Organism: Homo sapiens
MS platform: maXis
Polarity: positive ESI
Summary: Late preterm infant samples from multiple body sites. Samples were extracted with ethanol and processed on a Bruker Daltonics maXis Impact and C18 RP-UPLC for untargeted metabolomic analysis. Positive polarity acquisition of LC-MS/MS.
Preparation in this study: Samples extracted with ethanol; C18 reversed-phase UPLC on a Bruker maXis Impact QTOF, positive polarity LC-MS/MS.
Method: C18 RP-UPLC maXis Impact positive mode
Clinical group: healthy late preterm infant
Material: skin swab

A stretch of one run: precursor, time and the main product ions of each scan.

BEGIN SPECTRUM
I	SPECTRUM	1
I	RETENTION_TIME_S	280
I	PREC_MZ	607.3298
    247.0936[850]
    261.1163[864]
    262.1196[467]
    269.1133[337]
    287.1231[717]
    351.1919[832]
    365.1451[1475]
    366.1488[1849]
    367.1512[674]
    369.2034[4158]
    370.2074[818]
    387.2147[10000]
    388.2173[1954]
    389.2148[356]
    607.3225[663]
END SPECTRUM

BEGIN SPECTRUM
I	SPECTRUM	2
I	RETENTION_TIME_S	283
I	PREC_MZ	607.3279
    247.0895[1196]
    261.1172[2522]
    262.1220[866]
    267.1618[716]
    287.1269[1021]
    351.1895[801]
    353.2400[598]
    365.1459[3843]
    366.1476[5244]
    367.1480[862]
    367.2134[602]
    369.1046[707]
    369.2035[10000]
    370.2083[2172]
    385.2006[736]
    387.2145[8706]
    388.2177[2428]
    607.3243[915]
END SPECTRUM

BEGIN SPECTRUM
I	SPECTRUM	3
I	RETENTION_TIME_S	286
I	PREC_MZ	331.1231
    105.0352[2343]
    106.0382[338]
    149.0630[10000]
    150.0647[804]
    215.0253[443]
    331.1224[1294]
END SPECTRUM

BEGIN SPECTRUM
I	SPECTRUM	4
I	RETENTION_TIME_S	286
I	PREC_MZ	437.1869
    175.1163[546]
    235.1376[1249]
    317.1409[316]
    377.1666[999]
    435.1725[10000]
    435.2776[1002]
    437.1851[748]
END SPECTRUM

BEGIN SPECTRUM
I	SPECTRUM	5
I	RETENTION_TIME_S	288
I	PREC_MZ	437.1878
    97.1026[367]
    125.0989[688]
    126.1017[674]
    175.1149[934]
    190.1211[433]
    227.1332[643]
    228.1333[652]
    235.1358[1166]
    245.1426[456]
    246.1507[684]
    263.0872[509]
    317.1403[380]
    377.1667[1416]
    377.2394[514]
    434.2611[567]
    435.1707[10000]
    435.2439[2489]
    435.2781[3445]
END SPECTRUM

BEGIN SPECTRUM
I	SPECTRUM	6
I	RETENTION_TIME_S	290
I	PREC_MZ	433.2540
    83.0882[812]
    97.1041[868]
    107.0882[876]
    125.0986[4331]
    149.0619[1808]
    171.1049[2532]
    189.1160[4045]
    215.0253[1537]
    227.1337[10000]
    235.1350[884]
    245.1426[5830]
    246.1466[1179]
    317.1821[860]
    377.2378[1067]
    397.2256[1282]
    415.2415[1672]
    431.2259[1011]
    431.3082[868]
END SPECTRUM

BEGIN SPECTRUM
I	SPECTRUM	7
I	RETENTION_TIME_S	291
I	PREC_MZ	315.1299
    105.0355[2747]
    149.0625[10000]
    150.0660[1024]
    153.0720[350]
    209.0646[1797]
END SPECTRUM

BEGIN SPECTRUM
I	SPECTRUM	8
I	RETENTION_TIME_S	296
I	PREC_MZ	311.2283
    95.0512[647]
    95.0852[549]
    105.0350[3831]
    105.0715[842]
    119.0960[529]
    133.1022[751]
    139.1145[980]
    149.0633[10000]
    151.1155[848]
    161.1004[612]
    165.0973[529]
    177.1315[612]
    197.0182[660]
    215.0248[1043]
    235.0882[737]
    275.2062[911]
    293.2191[1106]
END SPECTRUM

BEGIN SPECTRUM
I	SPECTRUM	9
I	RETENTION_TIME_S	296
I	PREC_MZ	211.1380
    77.0392[705]
    81.0327[437]
    95.0507[1615]
    105.0358[10000]
    106.0374[844]
    149.0631[6025]
END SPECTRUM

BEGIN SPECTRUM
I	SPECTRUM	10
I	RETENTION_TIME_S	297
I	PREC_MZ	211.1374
    77.0406[1034]
    95.0507[1006]
    105.0361[10000]
    106.0398[517]
    129.0705[545]
    149.0620[5864]
END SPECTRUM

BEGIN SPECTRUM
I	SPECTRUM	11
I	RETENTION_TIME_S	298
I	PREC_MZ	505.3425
    149.0623[411]
    197.0122[288]
    207.1417[339]
    233.0826[1381]
    267.1580[458]
    503.2550[328]
    503.3118[930]
    505.3432[10000]
END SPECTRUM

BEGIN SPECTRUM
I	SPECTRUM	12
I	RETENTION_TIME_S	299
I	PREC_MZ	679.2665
    247.0901[545]
    285.1064[348]
    332.1099[698]
    337.1127[6147]
    338.1164[1461]
    351.2228[1376]
    352.2222[337]
    353.2318[319]
    365.1455[10000]
    366.1438[1895]
    367.1265[958]
    367.2174[359]
    387.2101[323]
END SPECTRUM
